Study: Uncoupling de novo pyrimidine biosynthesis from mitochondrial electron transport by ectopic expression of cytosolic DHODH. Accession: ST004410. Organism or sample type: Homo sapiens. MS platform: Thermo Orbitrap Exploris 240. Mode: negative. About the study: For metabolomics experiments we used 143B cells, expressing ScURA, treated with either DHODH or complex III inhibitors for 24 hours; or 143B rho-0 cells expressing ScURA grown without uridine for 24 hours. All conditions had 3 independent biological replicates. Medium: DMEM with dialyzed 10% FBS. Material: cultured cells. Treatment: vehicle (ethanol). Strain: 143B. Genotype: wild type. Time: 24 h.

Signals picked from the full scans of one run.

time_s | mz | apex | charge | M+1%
824 | 60.993 | 4.1e8 | - | -
825 | 62.997 | 5.0e6 | - | -
826 | 60.993 | 3.9e8 | - | -
827 | 60.993 | 4.0e8 | - | -
827 | 174.957 | 1.6e7 | - | -
829 | 60.993 | 4.0e8 | - | -
831 | 60.993 | 4.2e8 | - | -
833 | 60.993 | 4.0e8 | - | -
835 | 60.993 | 4.0e8 | 1 | 2
838 | 61.997 | 6.6e6 | - | -
838 | 62.997 | 5.0e6 | - | -
848 | 60.993 | 3.9e8 | 1 | 2
850 | 61.996 | 6.3e6 | - | -
850 | 166.957 | 2.5e6 | - | -
851 | 162.960 | 2.3e7 | - | -
851 | 196.939 | 2.6e6 | - | -
852 | 60.993 | 3.8e8 | 1 | 1
852 | 174.957 | 3.7e6 | - | -
853 | 60.993 | 3.9e8 | 1 | 1
854 | 166.957 | 6.6e6 | - | -
857 | 166.957 | 8.9e6 | - | -
860 | 166.957 | 1.1e7 | - | -
861 | 184.968 | 2.1e7 | - | -
862 | 228.932 | 1.5e8 | - | -
862 | 162.960 | 9.0e7 | - | -
862 | 122.968 | 3.8e7 | - | -
862 | 140.978 | 2.6e7 | - | -
863 | 100.986 | 3.2e7 | 1 | 2
864 | 246.942 | 2.5e6 | - | -
865 | 393.863 | 2.5e6 | - | -
866 | 60.993 | 3.2e8 | - | -
866 | 206.950 | 2.4e7 | - | -
866 | 295.405 | 2.7e6 | - | -
866 | 122.968 | 4.0e7 | - | -
866 | 188.939 | 3.6e7 | - | -
866 | 144.975 | 9.8e6 | - | -
866 | 767.413 | 7.2e6 | - | -
866 | 368.884 | 4.8e6 | - | -
866 | 749.761 | 4.3e6 | - | -
867 | 140.978 | 3.0e7 | - | -
867 | 184.968 | 2.4e7 | - | -
867 | 80.012 | 6.2e6 | - | -
867 | 652.789 | 4.7e6 | 1 | 11
867 | 825.227 | 2.9e6 | - | -
867 | 648.118 | 2.8e6 | - | -
868 | 60.993 | 2.9e8 | - | -
868 | 732.091 | 7.9e6 | - | -
868 | 739.258 | 4.0e6 | 2 | 74
868 | 68.089 | 4.0e6 | - | -
868 | 402.872 | 3.6e6 | - | -
868 | 813.734 | 3.2e6 | - | -
868 | 230.936 | 2.7e6 | - | -
868 | 442.864 | 2.4e6 | - | -
868 | 684.107 | 2.4e6 | - | -
869 | 334.896 | 1.6e8 | - | -
869 | 683.439 | 8.7e6 | - | -
869 | 877.707 | 6.8e6 | 1 | 17
869 | 897.703 | 2.7e6 | - | -
869 | 825.394 | 2.5e6 | - | -
870 | 228.932 | 1.7e8 | - | -
870 | 162.960 | 9.9e7 | 1 | 1
870 | 268.924 | 6.2e7 | - | -
870 | 632.793 | 3.3e7 | 1 | 11
870 | 579.810 | 2.1e7 | 1 | 10
870 | 526.828 | 8.9e6 | - | -
870 | 686.276 | 6.2e6 | 2 | 47
870 | 838.055 | 5.6e6 | - | -
870 | 480.852 | 5.6e6 | - | -
870 | 760.752 | 4.4e6 | - | -
870 | 792.240 | 3.5e6 | 2 | 68
870 | 295.907 | 2.8e6 | - | -
871 | 718.761 | 4.4e7 | 1 | 10
871 | 685.774 | 3.7e7 | - | -
871 | 100.986 | 3.7e7 | - | -
871 | 546.824 | 3.5e7 | - | -
871 | 771.743 | 2.0e7 | - | -
871 | 791.738 | 1.5e7 | 1 | 15
871 | 453.849 | 1.2e7 | 1 | 9
871 | 789.404 | 9.5e6 | 1 | 7
871 | 754.082 | 9.0e6 | - | -
871 | 368.383 | 8.4e6 | - | -
871 | 802.736 | 6.9e6 | 1 | 10
871 | 666.280 | 6.9e6 | 2 | 51
871 | 696.771 | 5.3e6 | - | -
871 | 560.316 | 4.6e6 | - | -
871 | 772.245 | 4.2e6 | 1 | 18
871 | 348.887 | 4.1e6 | - | -
871 | 96.988 | 3.3e6 | - | -
871 | 845.222 | 2.7e6 | - | -
871 | 719.095 | 2.6e6 | - | -
871 | 817.398 | 2.5e6 | - | -
871 | 683.774 | 2.5e6 | - | -
872 | 612.796 | 8.0e7 | 1 | 8
872 | 665.779 | 4.1e7 | 1 | 9
872 | 844.720 | 1.1e7 | - | -
872 | 401.369 | 9.5e6 | - | -
872 | 335.899 | 6.1e6 | - | -
872 | 758.753 | 4.8e6 | - | -
872 | 580.312 | 3.8e6 | 2 | 57
872 | 643.797 | 3.3e6 | - | -
872 | 789.738 | 2.9e6 | - | -
872 | 754.417 | 2.5e6 | - | -
873 | 400.867 | 2.2e8 | 1 | 5
873 | 440.860 | 7.3e7 | 1 | 5
873 | 824.725 | 4.6e7 | 1 | 10
873 | 188.939 | 3.9e7 | - | -
873 | 559.814 | 2.9e7 | 1 | 10
873 | 738.757 | 2.5e7 | - | -
873 | 166.957 | 1.3e7 | - | -
873 | 144.975 | 1.1e7 | - | -
873 | 314.900 | 1.1e7 | - | -
873 | 654.788 | 1.0e7 | - | -
873 | 613.298 | 6.9e6 | 2 | 96
873 | 202.953 | 6.4e6 | - | -
873 | 633.294 | 5.9e6 | 2 | 65
873 | 860.046 | 5.7e6 | - | -
873 | 707.770 | 5.6e6 | - | -
873 | 873.377 | 4.9e6 | - | -
873 | 484.850 | 4.4e6 | - | -
873 | 336.900 | 3.6e6 | - | -
873 | 205.966 | 3.3e6 | - | -
873 | 732.426 | 2.8e6 | - | -
873 | 803.069 | 2.5e6 | - | -
873 | 417.894 | 2.5e6 | - | -
874 | 367.881 | 9.2e7 | - | -
874 | 294.904 | 8.4e7 | - | -
874 | 347.885 | 8.3e7 | - | -
874 | 506.832 | 4.9e7 | 1 | 6
874 | 348.387 | 8.6e6 | - | -
874 | 719.263 | 5.2e6 | 2 | 87
874 | 601.805 | 5.2e6 | - | -
874 | 311.930 | 4.4e6 | - | -
874 | 377.901 | 3.5e6 | - | -
874 | 183.984 | 2.8e6 | - | -
874 | 772.745 | 2.5e6 | - | -
874 | 590.814 | 2.4e6 | - | -
875 | 312.914 | 4.2e7 | 1 | 4
875 | 271.938 | 5.1e6 | - | -
877 | 229.935 | 4.0e6 | - | -
878 | 60.993 | 3.2e8 | - | -
878 | 162.960 | 9.2e7 | - | -
878 | 184.968 | 2.2e7 | - | -
879 | 178.934 | 4.4e6 | - | -
879 | 832.712 | 2.9e6 | - | -
879 | 60.993 | 3.3e8 | - | -
879 | 673.765 | 7.1e6 | 1 | 17
879 | 620.783 | 6.8e6 | 1 | 20
879 | 640.779 | 6.4e6 | 1 | 16
879 | 746.742 | 5.8e6 | 1 | 20
879 | 726.748 | 5.4e6 | 1 | 15
879 | 567.801 | 5.2e6 | 1 | 14
879 | 693.761 | 4.8e6 | 1 | 22
879 | 779.730 | 4.5e6 | - | -
879 | 587.797 | 4.5e6 | 1 | 12
879 | 138.941 | 2.6e6 | - | -
880 | 408.854 | 1.8e7 | 1 | 7
880 | 840.699 | 5.7e6 | 1 | 13
880 | 734.735 | 4.7e6 | - | -
880 | 461.836 | 2.9e6 | - | -
881 | 204.913 | 2.0e7 | - | -
881 | 375.868 | 1.2e7 | 1 | 8
881 | 355.872 | 1.2e7 | 1 | 7
881 | 628.770 | 1.0e7 | 1 | 12
881 | 562.798 | 6.9e6 | 1 | 9
881 | 681.752 | 3.3e6 | 1 | 11
881 | 116.960 | 3.2e6 | - | -
881 | 342.882 | 3.0e6 | - | -
881 | 701.748 | 2.8e6 | 1 | 20
882 | 60.993 | 3.7e8 | - | -
882 | 416.841 | 3.3e7 | 1 | 4
882 | 456.834 | 1.6e7 | 1 | 5
882 | 522.806 | 1.2e7 | 1 | 8
882 | 689.739 | 2.8e6 | - | -
883 | 310.878 | 2.8e7 | 1 | 4
883 | 350.869 | 2.7e7 | 1 | 3
883 | 363.859 | 5.0e6 | - | -
883 | 182.931 | 4.5e6 | - | -
883 | 644.744 | 4.1e6 | - | -
883 | 383.855 | 3.4e6 | 1 | 20
883 | 284.898 | 3.4e6 | - | -
883 | 200.942 | 2.8e6 | - | -
884 | 244.906 | 3.6e7 | 1 | 2
884 | 138.942 | 9.8e6 | - | -
884 | 472.808 | 7.3e6 | - | -
884 | 538.780 | 6.0e6 | 1 | 8
884 | 424.828 | 4.6e6 | 1 | 19
884 | 578.772 | 4.3e6 | - | -
884 | 156.952 | 3.2e6 | - | -
885 | 60.993 | 3.7e8 | - | -
885 | 204.913 | 2.8e7 | - | -
885 | 432.815 | 1.5e7 | 1 | 4
885 | 366.843 | 1.2e7 | 1 | 4
886 | 178.934 | 1.6e7 | - | -
886 | 326.852 | 1.3e7 | 1 | 4
886 | 200.942 | 3.4e6 | - | -
886 | 554.754 | 3.1e6 | - | -
887 | 60.993 | 3.7e8 | 1 | 0
887 | 60.993 | 3.7e8 | 1 | 0
888 | 260.880 | 1.6e7 | 1 | 2
888 | 448.789 | 6.0e6 | 1 | 5
888 | 182.931 | 5.5e6 | - | -
888 | 488.782 | 3.2e6 | - | -
889 | 60.993 | 3.6e8 | 1 | 0
889 | 220.887 | 1.5e7 | 1 | 2
889 | 116.960 | 1.1e7 | - | -
889 | 95.986 | 6.2e6 | - | -
889 | 382.817 | 5.3e6 | - | -
889 | 342.825 | 4.9e6 | - | -
889 | 160.949 | 4.2e6 | - | -
889 | 72.970 | 3.8e6 | - | -
889 | 139.976 | 3.0e6 | - | -
890 | 276.854 | 3.7e6 | - | -
892 | 60.993 | 3.8e8 | - | -
893 | 60.993 | 3.7e8 | - | -
893 | 95.986 | 4.7e6 | - | -
896 | 95.986 | 3.7e6 | - | -
897 | 60.993 | 3.6e8 | - | -
897 | 116.960 | 5.5e6 | - | -
897 | 62.997 | 4.8e6 | - | -
899 | 60.993 | 3.9e8 | - | -
903 | 184.968 | 3.4e6 | - | -
903 | 196.939 | 2.4e6 | - | -
904 | 162.960 | 7.5e6 | - | -
905 | 60.993 | 3.6e8 | - | -
907 | 60.993 | 3.6e8 | - | -
908 | 196.939 | 2.6e6 | - | -
909 | 188.939 | 3.0e6 | - | -
912 | 60.993 | 3.8e8 | - | -
912 | 122.968 | 5.4e6 | - | -
912 | 400.867 | 2.9e6 | - | -
915 | 174.957 | 5.9e6 | - | -
915 | 162.960 | 4.9e6 | - | -
916 | 60.993 | 3.9e8 | - | -
916 | 122.968 | 4.2e6 | - | -
919 | 61.997 | 6.5e6 | - | -
921 | 60.993 | 3.8e8 | 1 | 0
922 | 60.993 | 3.8e8 | 1 | 0
924 | 60.993 | 3.8e8 | - | -
927 | 60.993 | 3.7e8 | - | -
929 | 60.993 | 3.9e8 | - | -
929 | 62.997 | 4.9e6 | - | -
931 | 60.993 | 3.7e8 | - | -
933 | 60.993 | 3.8e8 | - | -
933 | 174.957 | 7.5e6 | - | -
939 | 61.996 | 6.5e6 | - | -
941 | 60.993 | 3.9e8 | - | -
944 | 60.993 | 4.0e8 | 1 | 2
945 | 174.957 | 8.1e6 | - | -
950 | 60.993 | 3.8e8 | 1 | 0
950 | 174.957 | 9.1e6 | - | -
951 | 61.997 | 6.3e6 | - | -
955 | 60.993 | 3.8e8 | - | -
960 | 60.993 | 3.9e8 | 1 | 2
964 | 60.993 | 3.7e8 | 1 | 2
966 | 60.993 | 3.8e8 | - | -
971 | 174.957 | 1.3e7 | - | -
973 | 60.993 | 3.9e8 | 1 | 1
977 | 62.997 | 4.9e6 | - | -
982 | 60.993 | 3.8e8 | 1 | 2
983 | 60.993 | 3.8e8 | 1 | 2
984 | 60.993 | 3.9e8 | 1 | 2
986 | 60.993 | 3.8e8 | - | -
988 | 60.993 | 3.8e8 | - | -
991 | 60.993 | 3.9e8 | - | -
993 | 60.993 | 3.9e8 | 1 | 2
996 | 60.993 | 3.9e8 | 1 | 2
996 | 174.957 | 1.4e7 | - | -
998 | 60.993 | 3.9e8 | - | -
1000 | 61.996 | 6.9e6 | - | -
1000 | 60.994 | 3.6e6 | - | -
1001 | 60.992 | 2.7e6 | - | -
1004 | 60.993 | 4.0e8 | - | -
1005 | 62.997 | 4.9e6 | - | -
1006 | 62.997 | 4.7e6 | - | -
1009 | 60.993 | 3.7e8 | - | -
1012 | 60.993 | 3.8e8 | - | -
1012 | 350.920 | 3.7e6 | - | -
1015 | 60.993 | 3.8e8 | - | -
1016 | 60.993 | 3.7e8 | - | -
1019 | 60.993 | 3.7e8 | - | -
1020 | 60.993 | 3.8e8 | - | -
1023 | 60.993 | 3.8e8 | - | -
1025 | 60.993 | 3.8e8 | - | -
1027 | 60.993 | 3.9e8 | - | -
1027 | 62.997 | 4.8e6 | - | -
1032 | 60.993 | 3.8e8 | - | -
1035 | 60.993 | 3.9e8 | - | -
1037 | 60.993 | 3.8e8 | - | -
1038 | 62.997 | 4.8e6 | - | -
1041 | 61.997 | 6.4e6 | - | -
1042 | 174.957 | 7.3e6 | - | -
1046 | 60.993 | 4.0e8 | - | -
1048 | 60.993 | 4.1e8 | 1 | 2
1053 | 60.993 | 4.1e8 | - | -
1057 | 60.993 | 4.1e8 | - | -
1059 | 60.993 | 4.1e8 | - | -
1061 | 60.993 | 4.1e8 | 1 | 2
1067 | 60.993 | 4.2e8 | - | -
1070 | 61.997 | 6.2e6 | - | -
1076 | 62.997 | 5.7e6 | - | -
1076 | 60.993 | 4.3e8 | - | -
1078 | 60.993 | 4.2e8 | 1 | 2
1081 | 60.993 | 4.2e8 | 1 | 2
1082 | 61.996 | 6.8e6 | - | -
1084 | 60.993 | 4.3e8 | 1 | 2
1088 | 60.993 | 4.3e8 | 1 | 0
1091 | 60.993 | 4.2e8 | - | -
1092 | 60.993 | 4.3e8 | - | -
1093 | 62.997 | 5.7e6 | - | -
1095 | 60.993 | 4.3e8 | - | -
1098 | 60.994 | 3.9e6 | - | -
1102 | 60.993 | 4.4e8 | 1 | 2
1105 | 60.993 | 4.2e8 | 1 | 2
1107 | 60.993 | 4.4e8 | - | -
1110 | 61.996 | 7.5e6 | - | -
1111 | 62.997 | 5.4e6 | - | -
1113 | 61.997 | 7.1e6 | - | -
1116 | 60.993 | 4.5e8 | - | -
1120 | 60.993 | 4.4e8 | 1 | 2
1125 | 60.993 | 4.5e8 | 1 | 2
1127 | 60.993 | 4.5e8 | 1 | 2
1130 | 60.993 | 4.5e8 | - | -
1132 | 60.993 | 4.4e8 | - | -
1135 | 60.993 | 4.4e8 | - | -
1137 | 60.993 | 4.6e8 | - | -
1141 | 60.993 | 4.4e8 | 1 | 2
1143 | 60.993 | 4.5e8 | 1 | 2
1144 | 60.993 | 4.5e8 | 1 | 2
1148 | 61.997 | 7.0e6 | - | -
1148 | 61.988 | 5.1e6 | - | -
1152 | 60.993 | 4.6e8 | 1 | 2
1158 | 60.993 | 4.5e8 | 1 | 1
1172 | 60.993 | 4.4e8 | 1 | 0
1172 | 61.997 | 7.9e6 | - | -
1175 | 60.993 | 4.4e8 | - | -
1179 | 60.993 | 4.4e8 | - | -
1185 | 60.993 | 4.4e8 | - | -
1187 | 60.993 | 4.4e8 | - | -
1190 | 60.993 | 4.4e8 | - | -
1191 | 60.993 | 4.4e8 | - | -
1195 | 60.993 | 4.4e8 | - | -
1203 | 60.993 | 4.4e8 | - | -
1208 | 60.993 | 4.4e8 | - | -
1212 | 60.993 | 4.4e8 | 1 | 1
1214 | 61.996 | 7.7e6 | - | -
1220 | 60.993 | 4.5e8 | 1 | 0
1220 | 61.997 | 6.9e6 | - | -
1224 | 60.993 | 4.3e8 | - | -
1225 | 60.993 | 4.4e8 | - | -
1226 | 60.993 | 4.3e8 | - | -
1230 | 60.993 | 4.4e8 | - | -
1230 | 62.997 | 5.1e6 | - | -
1235 | 60.993 | 4.3e8 | 1 | 2
1242 | 60.993 | 4.4e8 | - | -
1246 | 60.993 | 4.3e8 | - | -
1248 | 60.993 | 4.3e8 | - | -
1250 | 60.993 | 4.5e8 | 1 | 2
1252 | 60.993 | 4.4e8 | 1 | 2
1256 | 62.997 | 5.4e6 | - | -
1257 | 60.993 | 4.4e8 | - | -
1262 | 61.997 | 7.2e6 | - | -
1266 | 60.993 | 4.3e8 | 1 | 2
1268 | 60.993 | 4.4e8 | 1 | 2
1271 | 60.993 | 4.3e8 | - | -
1273 | 60.993 | 4.3e8 | - | -
1278 | 60.993 | 4.3e8 | - | -
1279 | 60.993 | 4.3e8 | - | -
1282 | 61.996 | 7.6e6 | - | -
1282 | 62.997 | 5.9e6 | - | -
1288 | 60.993 | 4.5e8 | - | -
1291 | 60.993 | 4.4e8 | - | -
1293 | 60.993 | 4.4e8 | 1 | 2
1300 | 60.993 | 4.2e8 | - | -
1301 | 60.993 | 4.3e8 | - | -
1303 | 60.993 | 4.2e8 | 1 | 2
1305 | 60.993 | 4.4e8 | 1 | 1
1310 | 60.993 | 4.3e8 | - | -
1313 | 60.993 | 4.3e8 | - | -
1315 | 60.993 | 4.3e8 | - | -
1318 | 60.993 | 4.3e8 | 1 | 1
1321 | 61.996 | 7.1e6 | - | -
1323 | 62.997 | 5.9e6 | - | -
1326 | 60.994 | 4.6e6 | - | -
1328 | 60.993 | 4.3e8 | 1 | 2
1332 | 60.993 | 4.3e8 | - | -
1336 | 60.993 | 4.4e8 | 1 | 2
1338 | 60.993 | 4.3e8 | 1 | 2
1340 | 60.994 | 3.4e6 | - | -
1343 | 62.997 | 5.5e6 | - | -
1344 | 60.993 | 4.4e8 | - | -
1347 | 60.993 | 4.2e8 | - | -
1349 | 60.993 | 4.3e8 | 1 | 0
1351 | 60.993 | 4.3e8 | 1 | 0
1351 | 61.997 | 7.4e6 | - | -
1357 | 60.993 | 4.3e8 | 1 | 2
1360 | 60.993 | 4.2e8 | - | -
1363 | 60.993 | 4.3e8 | - | -
1366 | 60.993 | 4.2e8 | 1 | 0
1368 | 61.997 | 7.1e6 | - | -
1371 | 60.993 | 4.3e8 | - | -
1375 | 60.993 | 4.3e8 | - | -
1378 | 60.993 | 4.3e8 | - | -
